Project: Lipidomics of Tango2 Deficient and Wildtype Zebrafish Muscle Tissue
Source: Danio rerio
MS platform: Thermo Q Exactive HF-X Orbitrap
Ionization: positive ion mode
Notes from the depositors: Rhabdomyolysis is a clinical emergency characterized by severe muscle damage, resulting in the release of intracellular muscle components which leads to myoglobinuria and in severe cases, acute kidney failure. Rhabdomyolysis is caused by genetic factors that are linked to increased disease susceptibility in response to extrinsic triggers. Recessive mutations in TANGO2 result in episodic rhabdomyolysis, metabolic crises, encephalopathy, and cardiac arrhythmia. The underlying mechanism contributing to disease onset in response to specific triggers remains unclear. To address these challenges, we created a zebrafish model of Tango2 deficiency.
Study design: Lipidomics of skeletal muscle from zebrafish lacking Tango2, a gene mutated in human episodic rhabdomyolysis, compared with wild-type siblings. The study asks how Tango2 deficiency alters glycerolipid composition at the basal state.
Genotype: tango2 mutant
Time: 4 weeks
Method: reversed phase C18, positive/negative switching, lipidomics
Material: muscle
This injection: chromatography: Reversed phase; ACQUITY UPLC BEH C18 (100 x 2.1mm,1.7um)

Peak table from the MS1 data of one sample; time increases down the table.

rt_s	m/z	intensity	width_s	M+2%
624	778.597	3.9e6	9	-
625	1618.182	4.5e7	9	62
625	1602.185	4.3e7	6	68
625	1694.211	4.2e7	6	62
625	1593.169	3.2e7	9	-
625	1600.132	3.1e7	6	-
625	1628.199	2.8e7	7	64
625	1626.151	2.3e7	5	-
625	1640.200	2.0e7	10	100
625	742.575	1.8e7	10	-
625	1682.211	4.5e6	6	-
625	603.498	4.5e6	5	-
625	1517.174	3.0e6	11	-
627	1632.198	4.6e7	7	58
627	930.659	1.1e7	7	-
627	1654.204	9.0e6	9	-
627	1565.154	8.5e6	14	-
627	1276.357	4.2e6	23	-
628	1656.198	4.9e7	6	60
628	866.628	1.8e7	8	-
628	872.559	1.8e7	7	-
628	1576.135	1.5e7	10	-
628	1615.157	5.3e6	5	-
628	797.510	3.7e6	7	-
629	1453.094	1.4e7	5	-
629	710.562	1.0e7	6	-
629	668.619	8.6e6	9	-
629	1477.100	7.8e6	8	-
629	1483.148	7.5e6	5	-
629	1588.128	6.5e6	6	-
630	1506.159	2.8e7	21	-
630	886.634	1.8e7	8	-
630	621.525	1.7e7	8	-
630	583.509	1.2e7	6	-
630	1473.101	1.0e7	5	-
630	569.541	9.9e6	8	-
630	1465.099	8.9e6	5	-
630	364.261	8.8e6	8	-
630	385.274	8.5e6	11	-
630	1462.104	8.4e6	5	-
